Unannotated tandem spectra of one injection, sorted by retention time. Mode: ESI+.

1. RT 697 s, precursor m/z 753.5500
BEGIN PEAKS
mz:706.158 int:100
mz:706.492 int:58
mz:750.510 int:50
mz:706.819 int:40
mz:467.313 int:29
mz:707.164 int:27
mz:750.853 int:26
mz:409.273 int:24
mz:409.772 int:23
mz:750.753 int:22
mz:460.308 int:22
mz:751.015 int:21
mz:569.380 int:21
mz:751.271 int:21
END PEAKS

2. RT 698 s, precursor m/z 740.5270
BEGIN PEAKS
mz:721.163 int:100
mz:737.509 int:64
mz:380.251 int:60
mz:721.498 int:52
mz:467.310 int:51
mz:738.517 int:51
mz:720.824 int:50
mz:525.355 int:43
mz:496.331 int:42
mz:737.005 int:40
mz:737.251 int:37
mz:505.339 int:35
mz:179.119 int:35
mz:665.444 int:35
END PEAKS

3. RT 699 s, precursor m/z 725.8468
BEGIN PEAKS
mz:706.488 int:100
mz:706.156 int:98
mz:706.822 int:61
mz:707.159 int:26
mz:722.496 int:11
mz:707.490 int:11
mz:711.224 int:7
mz:722.227 int:6
mz:723.490 int:6
mz:438.293 int:4
mz:711.492 int:4
mz:175.140 int:4
mz:706.244 int:3
mz:722.165 int:3
END PEAKS

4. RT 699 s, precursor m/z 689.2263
BEGIN PEAKS
mz:687.132 int:100
mz:687.471 int:65
mz:686.810 int:47
mz:117.096 int:30
mz:108.088 int:22
mz:176.070 int:20
mz:460.299 int:20
mz:670.195 int:20
END PEAKS

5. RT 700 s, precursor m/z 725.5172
BEGIN PEAKS
mz:706.151 int:100
mz:706.484 int:92
mz:706.819 int:76
mz:707.154 int:29
mz:721.825 int:21
mz:722.485 int:19
mz:707.484 int:11
mz:722.166 int:10
mz:496.339 int:9
mz:380.246 int:9
mz:351.228 int:8
mz:467.309 int:8
mz:438.297 int:7
mz:706.739 int:7
END PEAKS

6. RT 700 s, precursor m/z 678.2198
BEGIN PEAKS
mz:675.501 int:100
mz:676.477 int:94
mz:226.954 int:70
mz:186.124 int:62
mz:675.441 int:62
END PEAKS

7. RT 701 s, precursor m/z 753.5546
BEGIN PEAKS
mz:706.486 int:100
mz:706.812 int:96
mz:707.153 int:83
mz:706.142 int:70
mz:736.486 int:67
mz:511.337 int:65
mz:540.353 int:64
mz:453.298 int:61
mz:750.508 int:61
mz:482.315 int:58
mz:438.292 int:56
mz:87.047 int:54
mz:409.266 int:48
mz:395.255 int:48
END PEAKS

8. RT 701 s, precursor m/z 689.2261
BEGIN PEAKS
mz:687.136 int:100
mz:686.802 int:66
mz:670.454 int:37
mz:216.927 int:29
mz:687.469 int:27
mz:670.209 int:24
mz:157.129 int:19
mz:669.946 int:19
END PEAKS

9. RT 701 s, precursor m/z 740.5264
BEGIN PEAKS
mz:737.507 int:100
mz:737.250 int:91
mz:496.333 int:56
mz:489.320 int:52
mz:547.368 int:50
mz:431.284 int:49
mz:409.270 int:48
mz:736.993 int:46
mz:438.286 int:46
mz:467.316 int:46
mz:549.362 int:46
mz:402.264 int:45
mz:460.300 int:44
mz:679.461 int:42
END PEAKS

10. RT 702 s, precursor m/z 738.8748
BEGIN PEAKS
mz:736.491 int:100
mz:736.996 int:72
mz:736.747 int:50
mz:735.501 int:42
mz:737.241 int:39
mz:467.308 int:26
mz:525.349 int:25
mz:438.286 int:24
mz:489.322 int:23
mz:576.376 int:21
mz:467.811 int:21
mz:117.098 int:19
mz:723.493 int:18
mz:735.753 int:18
END PEAKS

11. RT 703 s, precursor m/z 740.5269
BEGIN PEAKS
mz:737.501 int:100
mz:736.994 int:83
mz:438.295 int:64
mz:518.349 int:63
mz:447.296 int:54
mz:737.246 int:52
mz:431.288 int:50
mz:460.307 int:48
mz:679.460 int:45
mz:402.262 int:44
mz:460.813 int:41
mz:489.321 int:40
mz:438.791 int:39
mz:409.270 int:38
END PEAKS

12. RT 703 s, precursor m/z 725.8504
BEGIN PEAKS
mz:706.488 int:100
mz:706.155 int:98
mz:706.823 int:61
mz:409.273 int:44
mz:438.292 int:37
mz:496.833 int:34
mz:679.454 int:29
mz:563.373 int:28
mz:707.164 int:26
mz:447.302 int:25
mz:380.252 int:25
mz:505.338 int:25
mz:621.421 int:24
mz:467.312 int:23
END PEAKS

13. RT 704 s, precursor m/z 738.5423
BEGIN PEAKS
mz:736.493 int:100
mz:737.002 int:93
mz:736.745 int:72
mz:460.305 int:43
mz:547.370 int:42
mz:438.298 int:41
mz:736.257 int:38
mz:489.327 int:37
mz:409.273 int:35
mz:117.096 int:35
mz:447.298 int:35
mz:431.285 int:34
mz:491.327 int:29
mz:621.416 int:29
END PEAKS

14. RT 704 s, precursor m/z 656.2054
BEGIN PEAKS
mz:653.195 int:100
mz:653.971 int:46
mz:652.938 int:41
mz:569.377 int:35
mz:653.470 int:34
END PEAKS

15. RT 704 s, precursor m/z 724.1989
BEGIN PEAKS
mz:721.162 int:100
mz:721.495 int:85
mz:496.335 int:82
mz:706.158 int:70
mz:467.313 int:55
mz:409.269 int:55
mz:720.836 int:46
mz:438.792 int:46
mz:447.297 int:46
mz:706.487 int:45
mz:438.288 int:43
mz:505.341 int:41
mz:679.468 int:39
mz:525.357 int:39
END PEAKS

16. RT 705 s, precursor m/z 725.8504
BEGIN PEAKS
mz:438.289 int:100
mz:467.312 int:94
mz:706.480 int:88
mz:706.154 int:77
mz:496.329 int:73
mz:706.819 int:71
mz:505.335 int:70
mz:447.290 int:69
mz:409.774 int:62
mz:496.834 int:62
mz:679.460 int:61
mz:117.096 int:59
mz:409.269 int:57
mz:554.376 int:56
END PEAKS

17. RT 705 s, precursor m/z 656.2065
BEGIN PEAKS
mz:653.451 int:100
mz:158.968 int:94
mz:90.982 int:93
mz:652.699 int:86
mz:555.360 int:82
END PEAKS

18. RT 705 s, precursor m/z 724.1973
BEGIN PEAKS
mz:409.271 int:100
mz:467.308 int:69
mz:438.790 int:68
mz:721.491 int:67
mz:447.297 int:66
mz:720.831 int:62
mz:721.162 int:59
mz:438.285 int:56
mz:679.461 int:55
mz:496.330 int:53
mz:563.377 int:53
mz:389.250 int:51
mz:380.251 int:50
mz:467.812 int:46
END PEAKS

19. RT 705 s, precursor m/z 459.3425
BEGIN PEAKS
mz:457.352 int:100
mz:456.330 int:92
mz:457.321 int:65
mz:456.363 int:60
mz:90.982 int:18
mz:158.969 int:17
mz:226.955 int:12
END PEAKS

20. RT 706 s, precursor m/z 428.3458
BEGIN PEAKS
mz:158.968 int:100
mz:426.314 int:47
mz:90.984 int:37
END PEAKS

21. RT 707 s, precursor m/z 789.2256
BEGIN PEAKS
mz:740.177 int:100
mz:740.511 int:73
mz:740.851 int:66
mz:725.831 int:29
mz:621.428 int:24
mz:741.178 int:23
mz:725.495 int:22
mz:409.278 int:19
mz:504.332 int:19
END PEAKS

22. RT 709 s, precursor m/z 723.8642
BEGIN PEAKS
mz:438.287 int:100
mz:467.306 int:91
mz:525.351 int:85
mz:409.271 int:84
mz:496.330 int:81
mz:679.461 int:79
mz:447.293 int:75
mz:621.416 int:64
mz:505.335 int:63
mz:380.247 int:59
mz:389.251 int:55
mz:563.369 int:45
mz:468.310 int:42
mz:554.374 int:41
END PEAKS

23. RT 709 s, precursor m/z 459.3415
BEGIN PEAKS
mz:456.332 int:100
mz:457.341 int:72
mz:90.982 int:13
END PEAKS

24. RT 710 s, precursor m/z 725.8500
BEGIN PEAKS
mz:438.291 int:100
mz:467.310 int:91
mz:447.294 int:72
mz:496.333 int:71
mz:505.336 int:71
mz:409.269 int:66
mz:525.354 int:63
mz:679.460 int:55
mz:389.254 int:52
mz:554.376 int:51
mz:621.420 int:49
mz:563.376 int:49
mz:438.793 int:46
mz:117.094 int:43
END PEAKS

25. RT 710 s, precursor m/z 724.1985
BEGIN PEAKS
mz:467.309 int:100
mz:496.333 int:88
mz:409.270 int:87
mz:438.289 int:82
mz:679.461 int:76
mz:389.254 int:67
mz:447.295 int:62
mz:505.335 int:60
mz:117.095 int:60
mz:554.375 int:56
mz:525.355 int:56
mz:496.838 int:49
mz:467.814 int:44
mz:438.794 int:42
END PEAKS

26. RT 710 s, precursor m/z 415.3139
BEGIN PEAKS
mz:413.311 int:100
mz:412.304 int:62
mz:412.335 int:57
mz:327.187 int:18
END PEAKS

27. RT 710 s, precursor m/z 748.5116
BEGIN PEAKS
mz:725.833 int:100
mz:725.498 int:83
mz:726.169 int:75
mz:726.503 int:37
mz:726.837 int:14
mz:745.184 int:4
mz:745.531 int:3
mz:746.510 int:3
mz:727.173 int:2
mz:744.833 int:2
mz:745.841 int:2
mz:725.679 int:2
mz:725.994 int:2
mz:726.638 int:2
END PEAKS

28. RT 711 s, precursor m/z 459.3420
BEGIN PEAKS
mz:456.332 int:100
mz:457.332 int:72
mz:456.370 int:68
mz:226.957 int:10
mz:457.245 int:10
mz:184.983 int:10
END PEAKS

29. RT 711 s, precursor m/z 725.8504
BEGIN PEAKS
mz:467.314 int:100
mz:438.294 int:94
mz:409.270 int:79
mz:447.294 int:73
mz:525.355 int:55
mz:380.249 int:52
mz:679.465 int:52
mz:621.423 int:50
mz:496.332 int:46
mz:389.257 int:45
mz:563.381 int:42
mz:525.859 int:42
mz:505.333 int:40
mz:467.815 int:40
END PEAKS

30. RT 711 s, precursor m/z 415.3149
BEGIN PEAKS
mz:413.321 int:100
mz:412.309 int:74
END PEAKS

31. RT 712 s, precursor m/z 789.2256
BEGIN PEAKS
mz:725.502 int:100
mz:725.827 int:91
mz:740.177 int:88
mz:740.502 int:69
mz:475.304 int:68
END PEAKS

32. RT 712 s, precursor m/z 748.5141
BEGIN PEAKS
mz:725.835 int:100
mz:725.502 int:87
mz:726.170 int:66
mz:726.507 int:37
mz:726.841 int:17
mz:727.171 int:5
mz:744.841 int:5
mz:745.187 int:5
mz:745.522 int:4
mz:725.930 int:3
mz:745.853 int:2
mz:725.607 int:2
mz:726.069 int:2
END PEAKS

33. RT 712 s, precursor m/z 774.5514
BEGIN PEAKS
mz:725.836 int:100
mz:725.495 int:49
mz:726.176 int:39
mz:726.504 int:29
mz:525.350 int:15
mz:424.283 int:15
mz:726.834 int:15
mz:467.311 int:12
mz:226.957 int:12
mz:487.321 int:12
mz:772.279 int:12
mz:117.095 int:11
mz:496.326 int:11
mz:438.299 int:10
END PEAKS

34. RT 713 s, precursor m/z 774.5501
BEGIN PEAKS
mz:725.835 int:100
mz:725.500 int:71
mz:726.169 int:63
mz:726.507 int:26
mz:772.528 int:24
mz:366.243 int:17
mz:467.306 int:15
mz:726.845 int:14
mz:621.421 int:13
mz:525.863 int:13
mz:767.516 int:13
mz:511.334 int:13
mz:402.246 int:12
mz:438.284 int:12
END PEAKS

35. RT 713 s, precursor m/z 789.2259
BEGIN PEAKS
mz:726.506 int:100
mz:725.832 int:99
mz:725.503 int:85
mz:740.507 int:66
mz:740.186 int:66
mz:679.475 int:58
mz:740.863 int:52
END PEAKS

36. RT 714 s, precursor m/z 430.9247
BEGIN PEAKS
mz:428.337 int:100
mz:429.323 int:65
mz:429.248 int:21
mz:158.967 int:13
mz:90.981 int:10
mz:240.275 int:10
mz:371.251 int:5
END PEAKS

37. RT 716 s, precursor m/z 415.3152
BEGIN PEAKS
mz:413.315 int:100
mz:412.341 int:57
mz:412.301 int:30
mz:312.330 int:18
mz:162.054 int:14
END PEAKS

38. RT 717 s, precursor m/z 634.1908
BEGIN PEAKS
mz:226.953 int:100
mz:632.490 int:85
mz:90.982 int:73
mz:632.456 int:62
END PEAKS

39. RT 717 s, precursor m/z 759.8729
BEGIN PEAKS
mz:740.508 int:100
mz:226.956 int:73
mz:740.842 int:68
mz:740.173 int:67
mz:741.172 int:46
mz:757.518 int:34
mz:460.301 int:32
mz:176.070 int:29
END PEAKS

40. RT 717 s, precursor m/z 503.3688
BEGIN PEAKS
mz:501.379 int:100
mz:500.377 int:76
mz:163.001 int:10
END PEAKS

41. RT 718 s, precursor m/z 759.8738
BEGIN PEAKS
mz:740.169 int:100
mz:741.182 int:75
mz:740.851 int:63
mz:438.290 int:60
mz:692.981 int:56
mz:679.464 int:54
mz:409.269 int:53
mz:431.285 int:47
mz:409.774 int:47
mz:226.952 int:46
END PEAKS

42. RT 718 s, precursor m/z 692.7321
BEGIN PEAKS
mz:689.454 int:100
mz:415.952 int:92
mz:583.383 int:85
mz:380.244 int:76
mz:496.331 int:74
mz:158.963 int:69
mz:690.495 int:69
END PEAKS

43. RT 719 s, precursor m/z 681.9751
BEGIN PEAKS
mz:679.459 int:100
mz:680.462 int:90
mz:678.458 int:50
mz:667.457 int:25
mz:678.706 int:23
mz:439.277 int:19
mz:667.209 int:18
mz:446.295 int:17
END PEAKS

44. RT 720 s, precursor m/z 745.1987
BEGIN PEAKS
mz:725.497 int:100
mz:725.833 int:98
mz:726.167 int:64
mz:726.504 int:47
mz:742.999 int:14
mz:725.730 int:10
mz:742.521 int:7
mz:743.267 int:7
mz:467.310 int:7
mz:726.238 int:6
mz:90.982 int:6
mz:496.336 int:6
mz:726.830 int:5
mz:157.108 int:5
END PEAKS

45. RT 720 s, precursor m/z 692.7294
BEGIN PEAKS
mz:226.957 int:100
mz:497.312 int:63
mz:691.077 int:56
mz:681.461 int:51
mz:117.098 int:49
mz:689.449 int:48
END PEAKS

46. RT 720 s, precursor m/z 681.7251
BEGIN PEAKS
mz:679.464 int:100
mz:678.937 int:22
mz:678.181 int:21
mz:158.968 int:19
END PEAKS

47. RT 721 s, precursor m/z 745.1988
BEGIN PEAKS
mz:725.498 int:100
mz:726.170 int:80
mz:725.832 int:70
mz:726.502 int:27
mz:743.510 int:14
mz:467.312 int:12
mz:743.257 int:12
mz:389.261 int:10
mz:409.278 int:10
mz:725.759 int:9
mz:726.823 int:9
mz:741.511 int:9
mz:447.295 int:8
mz:742.778 int:8
END PEAKS

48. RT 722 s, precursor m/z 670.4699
BEGIN PEAKS
mz:666.951 int:100
mz:667.204 int:89
mz:667.454 int:70
mz:655.942 int:45
mz:656.195 int:43
mz:158.970 int:37
mz:226.960 int:34
mz:667.702 int:31
mz:216.928 int:30
mz:668.139 int:30
mz:667.954 int:27
mz:666.472 int:26
END PEAKS

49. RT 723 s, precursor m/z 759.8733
BEGIN PEAKS
mz:409.273 int:100
mz:496.329 int:76
mz:467.309 int:70
mz:431.277 int:68
mz:505.330 int:58
mz:489.327 int:57
mz:438.285 int:56
mz:90.982 int:56
mz:605.409 int:55
mz:226.957 int:54
mz:447.295 int:54
mz:489.833 int:49
mz:740.249 int:45
mz:554.375 int:44
END PEAKS

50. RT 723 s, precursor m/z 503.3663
BEGIN PEAKS
mz:501.375 int:100
mz:500.392 int:59
mz:500.362 int:56
mz:163.003 int:16
END PEAKS

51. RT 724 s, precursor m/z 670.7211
BEGIN PEAKS
mz:667.694 int:100
mz:667.207 int:85
mz:667.446 int:59
mz:656.196 int:44
mz:226.955 int:39
mz:667.790 int:37
mz:669.120 int:34
mz:590.414 int:33
mz:158.969 int:31
mz:216.924 int:31
mz:656.446 int:31
END PEAKS

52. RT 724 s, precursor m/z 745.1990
BEGIN PEAKS
mz:725.503 int:100
mz:725.830 int:96
mz:743.255 int:59
mz:726.167 int:53
mz:496.329 int:39
mz:742.756 int:37
mz:525.352 int:37
mz:496.835 int:33
mz:467.311 int:33
mz:409.264 int:31
mz:117.095 int:29
mz:743.000 int:28
mz:467.809 int:27
mz:743.499 int:26
END PEAKS

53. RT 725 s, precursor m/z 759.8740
BEGIN PEAKS
mz:489.323 int:100
mz:433.278 int:78
mz:740.239 int:78
mz:431.278 int:77
mz:460.308 int:71
mz:745.179 int:68
mz:576.387 int:63
mz:226.955 int:62
mz:373.241 int:62
mz:402.267 int:56
mz:375.237 int:55
mz:496.326 int:53
mz:175.138 int:53
mz:723.490 int:53
END PEAKS

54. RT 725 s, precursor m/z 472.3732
BEGIN PEAKS
mz:469.389 int:100
mz:184.983 int:49
mz:170.037 int:44
END PEAKS

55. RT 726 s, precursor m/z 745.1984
BEGIN PEAKS
mz:725.830 int:100
mz:438.293 int:69
mz:409.271 int:64
mz:467.311 int:58
mz:726.173 int:56
mz:725.504 int:53
mz:737.506 int:53
mz:743.013 int:49
mz:743.505 int:49
mz:621.423 int:44
mz:726.495 int:43
mz:389.250 int:40
mz:742.761 int:39
mz:447.296 int:38
END PEAKS

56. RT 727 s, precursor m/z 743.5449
BEGIN PEAKS
mz:740.498 int:100
mz:740.244 int:77
mz:740.747 int:48
mz:739.993 int:38
mz:737.493 int:24
mz:554.379 int:23
mz:725.827 int:22
mz:496.334 int:22
mz:725.492 int:21
mz:409.266 int:21
mz:741.242 int:20
mz:438.290 int:20
mz:467.308 int:20
mz:467.813 int:18
END PEAKS

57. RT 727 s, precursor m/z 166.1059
BEGIN PEAKS
mz:124.091 int:100
mz:83.066 int:17
mz:148.091 int:12
mz:106.071 int:9
mz:107.066 int:9
mz:125.086 int:9
mz:124.062 int:6
mz:95.054 int:6
mz:109.080 int:6
mz:123.081 int:6
mz:164.124 int:6
END PEAKS

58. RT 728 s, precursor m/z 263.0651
BEGIN PEAKS
mz:121.971 int:100
mz:181.008 int:46
mz:123.969 int:35
mz:131.966 int:30
mz:144.987 int:26
mz:183.006 int:21
mz:179.011 int:19
mz:261.134 int:17
mz:191.003 int:13
mz:139.981 int:12
mz:146.984 int:8
mz:133.964 int:7
mz:193.004 int:6
mz:141.979 int:6
END PEAKS

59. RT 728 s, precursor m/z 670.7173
BEGIN PEAKS
mz:667.462 int:100
mz:216.924 int:99
mz:667.797 int:90
mz:243.947 int:90
mz:667.705 int:84
mz:176.071 int:74
mz:511.334 int:62
mz:606.404 int:61
mz:667.202 int:60
mz:668.981 int:55
END PEAKS

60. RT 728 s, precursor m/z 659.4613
BEGIN PEAKS
mz:226.956 int:100
mz:656.195 int:90
mz:656.445 int:72
mz:216.925 int:56
mz:170.034 int:54
mz:655.938 int:51
mz:656.946 int:47
mz:656.701 int:45
mz:158.968 int:43
mz:117.096 int:37
mz:657.416 int:35
mz:525.349 int:35
mz:644.933 int:34
mz:641.580 int:31
END PEAKS

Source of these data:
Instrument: impact
Study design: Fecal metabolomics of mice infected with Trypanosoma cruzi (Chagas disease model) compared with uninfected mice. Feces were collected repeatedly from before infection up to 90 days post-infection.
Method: LC-MS C18 positive ESI, maXis Impact
Run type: pooled QC
Tags: Chagas, fecal, Trypanosoma cruzi
MassIVE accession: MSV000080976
